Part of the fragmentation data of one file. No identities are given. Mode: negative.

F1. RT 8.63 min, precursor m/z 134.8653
m/e|intensity %
134.8657|100
134.8947|55
135.0424|3

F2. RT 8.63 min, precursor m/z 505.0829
m/e|intensity %
56.1213|4
202.0788|4
505.0862|100

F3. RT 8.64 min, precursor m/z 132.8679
m/e|intensity %
100.9336|4
115.0037|6
115.9208|67
132.8680|100

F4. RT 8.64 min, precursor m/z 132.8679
m/e|intensity %
115.9207|9
132.8680|100

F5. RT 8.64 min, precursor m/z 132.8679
m/e|intensity %
115.9208|38
132.8680|100

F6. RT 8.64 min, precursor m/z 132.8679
m/e|intensity %
115.9208|10
132.8681|100

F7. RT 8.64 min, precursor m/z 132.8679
m/e|intensity %
115.9207|17
132.8680|100

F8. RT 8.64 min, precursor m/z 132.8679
m/e|intensity %
115.9207|14
132.8680|100

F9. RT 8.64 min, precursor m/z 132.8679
m/e|intensity %
115.9209|12
132.8681|100

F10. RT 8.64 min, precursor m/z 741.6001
m/e|intensity %
202.0788|22
741.6007|100

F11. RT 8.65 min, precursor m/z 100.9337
m/e|intensity %
73.0295|18
100.9336|100

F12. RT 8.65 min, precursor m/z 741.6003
m/e|intensity %
741.6002|100

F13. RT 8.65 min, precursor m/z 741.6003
m/e|intensity %
202.0788|21
741.5997|100

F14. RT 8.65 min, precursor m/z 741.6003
m/e|intensity %
741.6019|100

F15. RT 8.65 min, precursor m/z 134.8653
m/e|intensity %
134.8668|8
134.8949|100
134.9222|1

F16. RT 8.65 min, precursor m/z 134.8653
m/e|intensity %
134.8661|18
134.8948|100
135.0427|1

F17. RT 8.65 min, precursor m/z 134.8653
m/e|intensity %
134.8659|39
134.8949|100
135.0424|2

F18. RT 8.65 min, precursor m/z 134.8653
m/e|intensity %
134.8657|56
134.8947|100

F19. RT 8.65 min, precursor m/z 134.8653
m/e|intensity %
134.8657|85
134.8947|100
135.0423|2

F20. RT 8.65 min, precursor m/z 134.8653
m/e|intensity %
134.8657|100
134.8946|78
135.0423|2

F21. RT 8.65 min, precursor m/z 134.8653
m/e|intensity %
134.8657|100
134.8947|76
135.0424|3

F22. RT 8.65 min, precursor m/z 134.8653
m/e|intensity %
134.8656|100
134.8945|57

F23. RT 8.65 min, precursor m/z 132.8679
m/e|intensity %
100.9336|4
115.0038|4
115.9208|54
132.8680|100

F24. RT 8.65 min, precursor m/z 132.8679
m/e|intensity %
115.9208|6
132.8681|100

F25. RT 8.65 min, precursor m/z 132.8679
m/e|intensity %
115.9208|30
132.8681|100

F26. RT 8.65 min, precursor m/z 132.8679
m/e|intensity %
115.9209|10
132.8681|100

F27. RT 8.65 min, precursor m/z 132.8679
m/e|intensity %
115.9209|9
132.8681|100

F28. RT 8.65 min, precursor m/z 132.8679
m/e|intensity %
115.9208|17
132.8680|100

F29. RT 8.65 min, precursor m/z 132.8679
m/e|intensity %
115.9208|8
132.8680|100

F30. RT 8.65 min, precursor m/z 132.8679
m/e|intensity %
115.9209|6
132.8681|100

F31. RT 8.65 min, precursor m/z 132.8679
m/e|intensity %
115.9209|7
132.8681|100

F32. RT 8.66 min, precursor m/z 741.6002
m/e|intensity %
202.0788|29
741.6011|100

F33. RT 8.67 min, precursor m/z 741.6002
m/e|intensity %
202.0788|16
741.6014|100

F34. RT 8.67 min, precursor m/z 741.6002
m/e|intensity %
741.6009|100

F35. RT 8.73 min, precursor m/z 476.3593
m/e|intensity %
61.9884|75
72.9930|5
202.0788|19
413.3634|100

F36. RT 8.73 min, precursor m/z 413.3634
m/e|intensity %
413.3634|100

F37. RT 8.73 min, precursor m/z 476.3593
m/e|intensity %
61.9884|82
72.9931|5
202.0788|21
413.3636|100

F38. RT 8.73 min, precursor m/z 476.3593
m/e|intensity %
61.9884|85
413.3633|100

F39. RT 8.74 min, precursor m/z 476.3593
m/e|intensity %
61.9884|85
72.9930|7
202.0788|13
413.3636|100

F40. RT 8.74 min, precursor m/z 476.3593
m/e|intensity %
413.3634|73
414.3668|17
476.3593|100

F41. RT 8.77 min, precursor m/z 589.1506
m/e|intensity %
589.1506|100

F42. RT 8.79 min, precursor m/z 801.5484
m/e|intensity %
801.5486|100

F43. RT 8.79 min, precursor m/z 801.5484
m/e|intensity %
89.0621|5
202.0788|9
801.5482|100

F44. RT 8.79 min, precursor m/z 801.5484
m/e|intensity %
801.5485|100

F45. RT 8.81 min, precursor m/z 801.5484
m/e|intensity %
202.0788|13
801.5485|100

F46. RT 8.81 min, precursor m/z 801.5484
m/e|intensity %
800.7040|41
801.5497|100

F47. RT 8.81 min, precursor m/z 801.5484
m/e|intensity %
202.0788|14
801.5488|100

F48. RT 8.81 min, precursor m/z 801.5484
m/e|intensity %
801.5482|100

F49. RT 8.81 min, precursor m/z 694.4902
m/e|intensity %
694.4901|100

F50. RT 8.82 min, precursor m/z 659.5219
m/e|intensity %
659.5219|100

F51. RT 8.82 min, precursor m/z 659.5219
m/e|intensity %
202.0788|23
659.5225|100

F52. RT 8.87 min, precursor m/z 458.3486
m/e|intensity %
458.3487|100

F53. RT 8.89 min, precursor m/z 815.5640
m/e|intensity %
815.5640|100

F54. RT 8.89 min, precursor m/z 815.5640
m/e|intensity %
202.0788|9
815.5640|100

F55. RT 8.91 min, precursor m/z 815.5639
m/e|intensity %
202.0788|10
815.5643|100

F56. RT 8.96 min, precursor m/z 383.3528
m/e|intensity %
202.0788|4
337.3479|22
383.3533|100

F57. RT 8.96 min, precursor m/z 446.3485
m/e|intensity %
61.9885|100
202.0788|9

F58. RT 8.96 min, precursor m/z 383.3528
m/e|intensity %
202.0788|3
337.3479|24
383.3532|100

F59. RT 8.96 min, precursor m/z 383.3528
m/e|intensity %
202.0788|4
337.3480|22
383.3534|100

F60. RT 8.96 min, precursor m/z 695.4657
m/e|intensity %
695.4658|100
